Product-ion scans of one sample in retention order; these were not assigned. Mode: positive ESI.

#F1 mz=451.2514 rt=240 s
#1 114.0911	68
#2 209.1655	123
#3 228.1613	74
#4 322.2488	63
#5 435.3293	162
#6 451.2520	999

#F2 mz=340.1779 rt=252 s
#1 337.6735	999

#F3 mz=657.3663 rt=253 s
#1 657.3659	999

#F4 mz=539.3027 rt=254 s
#1 442.4870	75
#2 539.3047	999

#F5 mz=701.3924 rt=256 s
#1 94.1596	28
#2 701.3933	999

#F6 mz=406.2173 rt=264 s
#1 277.0986	74
#2 406.2154	999

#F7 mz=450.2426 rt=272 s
#1 305.1513	47
#2 347.1416	46
#3 447.2332	61
#4 447.7401	60
#5 450.2416	999

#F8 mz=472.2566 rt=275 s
#1 133.0886	49
#2 177.1097	50
#3 233.0684	39
#4 406.2113	37
#5 470.7394	46
#6 472.2544	999

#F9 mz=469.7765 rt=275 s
#1 133.0846	441
#2 144.0751	999
#3 177.1131	529
#4 218.1046	696

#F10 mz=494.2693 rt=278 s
#1 133.0858	109
#2 177.1103	50
#3 207.0585	35
#4 349.1818	34
#5 491.2626	43
#6 491.7555	77
#7 492.2589	37
#8 494.2687	999

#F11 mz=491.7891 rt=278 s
#1 133.0871	621
#2 144.0775	710
#3 177.1132	999
#4 196.0835	677
#5 469.2420	649
#6 490.2454	677

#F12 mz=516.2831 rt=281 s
#1 133.0865	33
#2 144.0782	29
#3 513.2781	81
#4 513.7687	24
#5 514.2743	34
#6 514.7686	35
#7 516.2830	999

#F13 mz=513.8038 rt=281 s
#1 133.0881	615
#2 144.0779	633
#3 177.1152	999
#4 491.2741	286

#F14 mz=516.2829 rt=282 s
#1 133.0869	72
#2 144.0771	63
#3 513.2785	55
#4 513.7754	74
#5 516.2831	999

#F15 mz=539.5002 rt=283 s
#1 451.4894	807
#2 498.5034	853
#3 537.3057	999

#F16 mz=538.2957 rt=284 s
#1 144.0779	46
#2 395.4858	28
#3 535.2878	60
#4 535.7888	62
#5 536.2798	31
#6 538.2966	999

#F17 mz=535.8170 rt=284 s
#1 144.0797	919
#2 166.0962	719
#3 177.1146	999

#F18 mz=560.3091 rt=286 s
#1 144.0775	41
#2 557.2988	46
#3 557.8032	55
#4 560.3076	999

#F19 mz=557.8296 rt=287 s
#1 133.0865	943
#2 188.1019	999

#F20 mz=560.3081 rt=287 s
#1 133.0872	46
#2 557.8110	53
#3 560.3077	999

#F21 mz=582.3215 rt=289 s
#1 144.0781	53
#2 166.0895	53
#3 579.3197	47
#4 580.3193	53
#5 582.3220	999

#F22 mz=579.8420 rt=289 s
#1 133.0866	999
#2 144.0785	339
#3 166.0870	483
#4 188.1002	287

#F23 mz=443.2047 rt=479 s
#1 142.9395	132
#2 363.2484	87
#3 383.1492	63
#4 401.1691	75
#5 419.1813	59
#6 420.1805	51
#7 443.2058	999

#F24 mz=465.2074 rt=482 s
#1 365.1444	52
#2 383.1522	80
#3 385.2923	999
#4 386.2960	228
#5 401.1664	104
#6 419.1763	158
#7 437.1896	117
#8 438.1877	52
#9 460.1615	55

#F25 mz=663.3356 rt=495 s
#1 309.2785	43
#2 543.3912	62
#3 544.3934	28
#4 663.3339	999

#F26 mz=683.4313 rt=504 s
#1 683.4327	999

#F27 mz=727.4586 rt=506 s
#1 248.2123	48
#2 727.4574	999

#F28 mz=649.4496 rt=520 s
#1 649.4489	999

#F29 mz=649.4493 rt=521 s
#1 649.4476	999

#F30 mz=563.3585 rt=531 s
#1 133.0863	43
#2 144.0805	37
#3 166.0903	28
#4 177.1149	35
#5 560.8531	44
#6 561.3961	139
#7 563.3565	999

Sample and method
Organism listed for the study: Homo sapiens
Mass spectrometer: maXis
Material: child mattress dust
Health: asthma
Study: Mattress Dust
